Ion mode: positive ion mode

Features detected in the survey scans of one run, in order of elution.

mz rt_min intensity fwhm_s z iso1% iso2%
147.932 3.10 5.9e1 9 - - -
130.966 3.12 5.3e1 10 - - -
142.987 3.12 4.0e1 5 - - -
388.989 3.13 9.3e1 4 - - -
139.986 3.13 9.2e1 13 - - -
339.981 3.13 8.0e1 4 - - -
154.022 3.13 7.5e1 3 - - -
390.993 3.13 4.5e1 5 - - -
384.013 3.14 8.3e1 4 - - -
382.014 3.14 6.2e1 2 - - -
155.027 3.14 4.9e1 4 - - -
426.047 3.14 3.3e1 4 - - -
413.133 3.15 9.6e1 3 - - -
191.029 3.15 6.1e1 3 - - -
307.162 3.17 9.8e1 3 1 12 -
422.128 3.18 7.1e1 2 - - -
382.828 3.18 3.5e1 8 - - -
186.964 3.19 1.3e2 16 - - -
381.829 3.20 3.1e1 8 - - -
119.957 3.20 3.1e1 24 - - -
186.953 3.20 8.3e1 8 - - -
149.020 3.20 3.4e1 30 - - -
126.967 3.20 3.3e1 22 - - -
142.989 3.21 4.6e1 7 - - -
178.989 3.21 3.9e1 9 - - -
113.962 3.22 1.3e2 69 - - -
114.956 3.22 5.9e1 14 - - -
182.958 3.22 5.4e1 6 - - -
384.827 3.22 3.6e1 6 - - -
607.249 3.22 3.2e1 4 - - -
177.050 3.23 4.7e1 22 - - -
380.834 3.24 3.6e1 24 - - -
101.505 3.26 5.8e1 63 - - -
383.835 3.26 4.2e1 11 - - -
339.049 3.27 9.5e1 3 - - -
176.964 3.28 6.7e1 3 - - -
114.089 3.31 4.7e1 5 - - -
963.174 3.31 1.2e2 2 - - -
218.117 3.31 9.9e1 4 - - -
252.960 3.31 7.5e1 3 - - -
543.025 3.31 4.8e1 3 - - -
532.056 3.31 4.5e1 4 - - -
387.979 3.31 4.4e1 4 - - -
235.535 3.31 4.2e1 3 - - -
749.139 3.31 3.8e1 3 - - -
190.048 3.31 3.2e1 4 - - -
472.066 3.32 1.2e2 4 - - -
494.108 3.32 9.7e1 2 - - -
379.980 3.32 9.3e1 3 - - -
798.109 3.32 9.1e1 2 - - -
712.077 3.32 8.7e1 2 - - -
987.208 3.32 8.4e1 2 - - -
185.117 3.32 8.1e1 3 - - -
589.033 3.32 6.9e1 3 - - -
138.124 3.32 6.1e1 3 - - -
714.080 3.32 5.3e1 4 - - -
236.092 3.32 4.8e1 4 - - -
555.016 3.32 4.6e1 3 - - -
396.137 3.32 4.4e1 4 - - -
136.110 3.32 3.0e1 3 - - -
204.119 3.33 1.2e2 4 - - -
373.977 3.33 6.4e1 4 - - -
463.064 3.33 5.5e1 3 - - -
514.072 3.33 5.0e1 3 - - -
1002.079 3.33 4.3e1 2 - - -
559.113 3.33 3.7e1 3 - - -
259.118 3.34 7.6e1 3 - - -
352.082 3.34 6.5e1 4 - - -
351.091 3.34 5.5e1 5 - - -
893.952 3.34 3.1e1 4 - - -
891.952 3.34 3.0e1 3 - - -
502.978 3.35 1.2e2 4 - - -
422.014 3.35 8.3e1 5 1 45 -
239.043 3.35 4.7e1 2 - - -
498.154 3.35 4.4e1 4 - - -
401.091 3.35 3.9e1 5 - - -
508.970 3.36 9.9e1 6 - - -
350.084 3.36 3.8e1 3 - - -
236.940 3.36 3.0e1 5 - - -
510.971 3.37 3.3e1 5 - - -
142.990 3.40 3.8e1 5 - - -
120.042 3.41 3.2e1 3 - - -
130.964 3.42 5.0e1 22 - - -
382.834 3.42 3.9e1 19 - - -
380.837 3.42 3.6e1 6 - - -
384.830 3.42 3.4e1 5 - - -
182.960 3.44 6.0e1 11 - - -
384.834 3.44 3.5e1 11 - - -
140.992 3.45 8.7e1 18 - - -
114.958 3.45 5.6e1 32 - - -
125.964 3.45 5.1e1 10 - - -
178.987 3.45 5.0e1 23 - - -
130.064 3.45 4.4e1 2 - - -
177.050 3.46 5.1e1 7 - - -
142.986 3.46 4.0e1 6 - - -
387.193 3.47 3.1e1 3 - - -
757.205 3.49 6.2e1 3 - - -
423.070 3.49 4.9e1 3 - - -
366.165 3.51 3.8e1 4 - - -
142.988 3.53 3.8e1 7 - - -
383.832 3.53 3.1e1 12 - - -
380.830 3.54 3.9e1 10 - - -
382.829 3.54 3.3e1 8 - - -
186.963 3.55 1.2e2 3 - - -
130.157 3.55 6.3e1 3 - - -
154.964 3.57 8.3e1 86 - - -
384.827 3.57 3.4e1 6 - - -
141.956 3.59 1.2e2 43 - - -
101.964 3.60 8.8e1 70 - - -
383.838 3.61 3.6e1 8 - - -
128.952 3.64 4.6e1 2 - - -
149.021 3.64 3.7e1 17 - - -
229.148 3.64 3.7e1 4 - - -
145.952 3.65 1.1e2 87 - - -
147.935 3.65 6.4e1 5 - - -
177.049 3.65 4.2e1 5 - - -
111.015 3.66 1.1e2 7 - - -
648.064 3.67 7.4e1 4 - - -
133.971 3.67 3.7e1 3 - - -
837.128 3.67 3.1e1 4 - - -
794.119 3.68 1.1e2 3 - - -
843.131 3.68 1.1e2 3 - - -
795.129 3.68 1.0e2 3 - - -
422.134 3.68 9.6e1 5 - - -
197.049 3.68 8.8e1 6 - - -
779.165 3.68 8.2e1 2 - - -
844.145 3.68 5.7e1 4 - - -
869.088 3.68 5.1e1 3 - - -
654.072 3.68 3.6e1 3 - - -
867.077 3.68 3.1e1 4 - - -
532.045 3.69 9.4e1 3 1 33 -
649.075 3.69 7.2e1 4 - - -
1229.224 3.69 7.2e1 3 - - -
531.054 3.69 5.6e1 4 - - -
835.127 3.69 4.4e1 3 - - -
129.053 3.69 4.3e1 4 - - -
579.172 3.69 3.3e1 3 - - -
182.960 3.73 6.4e1 15 - - -
350.106 3.73 4.0e1 2 - - -
479.982 3.74 7.5e1 3 1 24 -
493.987 3.74 3.5e1 4 - - -
177.052 3.75 6.4e1 10 - - -
130.966 3.75 4.8e1 5 - - -
140.991 3.79 9.3e1 26 - - -
147.931 3.80 6.8e1 21 - - -
263.534 3.81 8.2e1 3 - - -
186.981 3.81 6.0e1 5 - - -
207.136 3.81 4.9e1 4 - - -
189.124 3.81 3.7e1 3 - - -
487.180 3.81 5.7e1 3 - - -
294.089 3.81 5.1e1 3 - - -
264.536 3.81 4.3e1 3 - - -
186.955 3.82 7.3e1 5 - - -
233.078 3.83 9.8e1 3 - - -
369.031 3.83 5.2e1 4 - - -
297.077 3.85 3.7e1 36 - - -
336.003 3.86 5.2e1 3 - - -
334.009 3.87 1.1e2 2 - - -
431.103 3.87 1.1e2 3 - - -
452.025 3.87 7.1e1 3 - - -
383.109 3.87 4.4e1 2 - - -
559.046 3.87 3.4e1 3 - - -
382.090 3.88 7.5e1 3 - - -
398.105 3.88 5.2e1 3 - - -
397.094 3.88 3.7e1 3 - - -
540.978 3.89 4.2e1 4 - - -
207.060 3.90 8.4e1 4 - - -
209.151 3.90 4.4e1 2 - - -
324.006 3.90 3.4e1 2 - - -
380.831 3.90 3.2e1 8 - - -
403.105 3.91 5.0e1 7 - - -
177.053 3.92 5.7e1 11 - - -
530.203 3.92 4.8e1 3 - - -
149.020 3.92 3.7e1 8 - - -
291.165 3.92 9.2e1 3 - - -
100.959 3.92 3.0e1 18 - - -
838.373 3.93 6.1e1 3 - - -
341.132 3.93 3.3e1 2 - - -
119.959 3.93 3.2e1 3 - - -
419.681 3.93 3.1e1 3 - - -
795.369 3.94 4.9e1 2 - - -
384.831 3.94 3.3e1 9 - - -
489.115 3.95 1.1e2 3 - - -
176.967 3.95 1.1e2 5 - - -
236.983 3.95 9.7e1 3 - - -
149.095 3.95 5.0e1 2 - - -
163.107 3.95 4.4e1 3 - - -
225.141 3.95 4.2e1 4 - - -
238.980 3.95 3.3e1 2 - - -
135.116 3.95 3.0e1 2 - - -
355.109 3.95 3.0e1 3 - - -
147.933 3.96 6.6e1 6 - - -
432.261 3.96 4.5e1 3 - - -
354.111 3.96 3.6e1 4 - - -
182.960 3.97 6.5e1 12 - - -
142.988 3.97 4.7e1 29 - - -
383.836 3.97 3.0e1 5 - - -
186.978 3.99 6.6e1 5 - - -
383.830 4.01 3.3e1 4 - - -
139.985 4.02 6.7e1 47 - - -
186.952 4.03 6.8e1 5 - - -
382.833 4.03 3.7e1 19 - - -
114.959 4.03 4.5e1 12 - - -
757.206 4.05 1.2e2 3 1 38 -
141.956 4.05 1.1e2 49 - - -
140.950 4.05 8.8e1 44 - - -
147.929 4.05 5.7e1 10 - - -
758.204 4.05 4.7e1 4 - - -
119.957 4.07 3.7e1 24 - - -
149.930 4.08 5.9e1 52 - - -
251.083 4.08 4.6e1 2 - - -
133.973 4.08 4.6e1 53 - - -
126.968 4.08 3.4e1 8 - - -
149.021 4.08 4.2e1 5 - - -
281.010 4.09 1.0e2 2 - - -
169.037 4.09 1.0e2 4 - - -
334.061 4.09 8.3e1 3 - - -
319.108 4.09 7.4e1 4 - - -
170.035 4.09 5.6e1 3 - - -
376.073 4.09 5.1e1 3 - - -
283.007 4.09 4.5e1 3 - - -
218.098 4.10 1.1e2 3 - - -
354.106 4.10 5.4e1 3 - - -
175.025 4.10 5.1e1 4 - - -
200.089 4.10 3.7e1 2 - - -
661.122 4.12 5.1e1 3 - - -
665.125 4.13 1.1e2 3 - - -
297.072 4.13 3.3e1 11 - - -
185.974 4.13 3.1e1 5 - - -
711.036 4.14 1.3e2 3 - - -
326.054 4.14 1.2e2 3 - - -
340.991 4.14 7.1e1 3 - - -
420.999 4.14 6.9e1 4 - - -
422.998 4.14 6.5e1 2 - - -
161.020 4.14 6.4e1 3 - - -
421.999 4.14 6.2e1 5 - - -
425.000 4.14 5.7e1 3 - - -
708.041 4.14 4.2e1 2 - - -
325.045 4.14 1.2e2 3 - - -
426.007 4.14 6.4e1 4 - - -
384.004 4.14 3.6e1 2 - - -
142.987 4.16 3.4e1 6 - - -
384.835 4.17 3.0e1 5 - - -
160.073 4.19 5.1e1 4 - - -
697.078 4.19 1.0e2 4 - - -
617.140 4.20 9.3e1 3 - - -
1245.224 4.20 8.9e1 2 - - -
648.068 4.20 8.4e1 3 1 49 -
489.026 4.20 7.9e1 4 - - -
623.605 4.20 7.4e1 2 2 102 -
706.108 4.20 6.8e1 3 - - -
513.066 4.20 6.1e1 4 - - -
1247.217 4.20 5.3e1 2 - - -
651.069 4.20 4.3e1 4 - - -
420.992 4.20 3.8e1 3 - - -
211.051 4.20 3.1e1 5 - - -
377.041 4.21 1.2e2 5 - - -
418.049 4.21 1.0e2 4 - - -
376.035 4.21 7.9e1 4 - - -
483.051 4.21 7.2e1 4 - - -
190.020 4.21 6.9e1 4 - - -
382.983 4.21 6.5e1 5 1 42 -
487.086 4.21 6.4e1 3 - - -
513.059 4.21 6.0e1 5 - - -
512.642 4.21 5.1e1 2 - - -
109.026 4.21 3.8e1 5 - - -
372.040 4.21 3.8e1 3 - - -
812.138 4.21 3.8e1 3 - - -
515.076 4.21 3.0e1 4 - - -
361.082 4.22 1.0e2 3 - - -
413.063 4.22 8.5e1 4 - - -
304.975 4.22 8.2e1 4 - - -
190.024 4.22 7.8e1 4 - - -
322.983 4.22 6.7e1 5 - - -
420.069 4.22 6.1e1 4 - - -
210.536 4.22 4.7e1 4 - - -
262.964 4.22 4.0e1 5 - - -
488.082 4.22 3.5e1 3 - - -
306.968 4.22 3.3e1 3 - - -
149.021 4.22 3.3e1 15 - - -
378.050 4.22 3.2e1 4 - - -
145.046 4.22 3.1e1 4 - - -
147.932 4.25 7.0e1 16 - - -
177.051 4.26 5.8e1 16 - - -
140.949 4.27 9.2e1 39 - - -
178.988 4.29 4.3e1 22 - - -
142.988 4.29 3.8e1 3 - - -
137.962 4.30 6.1e1 82 - - -
125.963 4.30 6.1e1 83 - - -
742.212 4.31 5.1e1 3 - - -
384.825 4.31 3.6e1 7 - - -
186.966 4.33 1.1e2 7 - - -
207.136 4.33 5.2e1 4 - - -
133.971 4.35 4.0e1 5 - - -
114.957 4.35 4.3e1 16 - - -
182.960 4.38 5.4e1 14 - - -
142.988 4.38 5.1e1 18 - - -
385.831 4.40 3.3e1 9 - - -
223.103 4.41 1.2e2 3 - - -
201.061 4.41 5.0e1 3 - - -
178.989 4.41 4.4e1 5 - - -
178.081 4.41 4.1e1 3 - - -
267.075 4.41 3.2e1 3 - - -
182.956 4.42 4.3e1 4 - - -
147.930 4.44 6.9e1 13 - - -
128.949 4.46 5.9e1 69 - - -
440.102 4.48 7.4e1 3 - - -
297.074 4.48 3.8e1 16 - - -
189.123 4.49 9.8e1 3 - - -
489.117 4.49 9.0e1 4 - - -
281.054 4.49 6.4e1 3 - - -
165.123 4.49 6.0e1 3 - - -
491.106 4.49 5.5e1 3 - - -
482.117 4.49 4.6e1 3 - - -
195.026 4.49 4.3e1 3 - - -
181.117 4.52 5.6e1 4 - - -
149.931 4.52 5.2e1 3 - - -
119.954 4.52 3.5e1 4 - - -
356.221 4.53 4.7e1 4 - - -
378.088 4.53 3.9e1 3 - - -
191.048 4.53 3.7e1 2 - - -
149.018 4.53 3.1e1 5 - - -
921.124 4.54 1.3e2 3 - - -
163.128 4.54 1.1e2 3 - - -
918.115 4.54 7.9e1 4 - - -
962.252 4.54 5.1e1 2 - - -
701.041 4.54 5.0e1 3 - - -
632.072 4.55 1.2e2 4 - - -
1791.386 4.55 1.2e2 2 - - -
1064.169 4.55 1.1e2 3 1 84 -
601.143 4.55 1.0e2 5 1 37 -
1211.233 4.55 9.0e1 3 1 67 -
1210.223 4.55 7.3e1 4 - - -
548.055 4.55 5.7e1 4 - - -
331.190 4.55 5.0e1 3 - - -
924.123 4.55 4.6e1 3 - - -
646.091 4.55 4.5e1 3 - - -
706.038 4.55 4.4e1 3 - - -
569.069 4.55 3.4e1 3 - - -
129.052 4.55 3.0e1 4 - - -
601.135 4.56 1.2e2 3 1 33 -
635.075 4.56 8.0e1 3 - - -
617.116 4.56 5.6e1 3 - - -
704.031 4.56 5.0e1 3 - - -
637.080 4.56 3.3e1 3 - - -
100.957 4.57 3.2e1 18 - - -
140.991 4.58 8.5e1 12 - - -
520.179 4.60 8.2e1 3 - - -
341.134 4.60 4.7e1 3 - - -
358.131 4.60 4.4e1 2 - - -
149.022 4.61 3.3e1 7 - - -
360.151 4.63 4.6e1 4 - - -
593.064 4.64 3.9e1 2 - - -
413.031 4.66 3.4e1 4 - - -
322.983 4.67 5.1e1 4 - - -
112.014 4.68 6.8e1 16 - - -
101.505 4.68 7.6e1 88 - - -
182.959 4.68 5.7e1 20 - - -
397.151 4.69 3.8e1 7 - - -
147.931 4.70 6.9e1 32 - - -
305.967 4.73 5.5e1 3 - - -
344.983 4.73 5.0e1 3 - - -
397.156 4.73 3.9e1 4 1 29 -
489.124 4.74 6.7e1 3 - - -
350.990 4.74 3.8e1 3 - - -
409.174 4.74 1.3e2 3 - - -
563.057 4.74 1.2e2 3 1 35 -
373.117 4.74 8.7e1 3 - - -
207.135 4.74 7.9e1 4 - - -
177.050 4.74 7.8e1 18 - - -
325.103 4.74 7.2e1 4 - - -
189.123 4.74 6.3e1 3 - - -
771.084 4.74 5.0e1 4 - - -
336.073 4.74 4.0e1 4 - - -
297.075 4.74 3.4e1 12 - - -
140.951 4.75 8.4e1 10 - - -
609.062 4.75 4.1e1 4 - - -
179.066 4.75 3.3e1 6 - - -
114.956 4.76 3.5e1 4 - - -
142.990 4.76 3.0e1 6 - - -
186.967 4.77 9.8e1 5 - - -
140.947 4.78 9.9e1 3 - - -
322.984 4.78 5.4e1 4 - - -
137.961 4.79 5.5e1 9 - - -
451.104 4.79 3.9e1 3 - - -
337.098 4.79 3.7e1 4 - - -
529.116 4.81 5.7e1 4 - - -
350.000 4.81 4.9e1 6 - - -
759.140 4.82 8.3e1 4 - - -
471.123 4.82 8.2e1 10 - - -
467.041 4.82 7.9e1 3 - - -
233.967 4.83 1.2e2 3 - - -
398.012 4.83 1.2e2 3 - - -
1145.194 4.83 1.2e2 2 - - -
601.049 4.83 1.0e2 5 - - -
439.026 4.83 9.8e1 3 - - -
426.153 4.83 9.7e1 4 - - -
327.064 4.83 9.4e1 10 - - -
1475.142 4.83 8.9e1 3 - - -
664.112 4.83 8.8e1 3 - - -
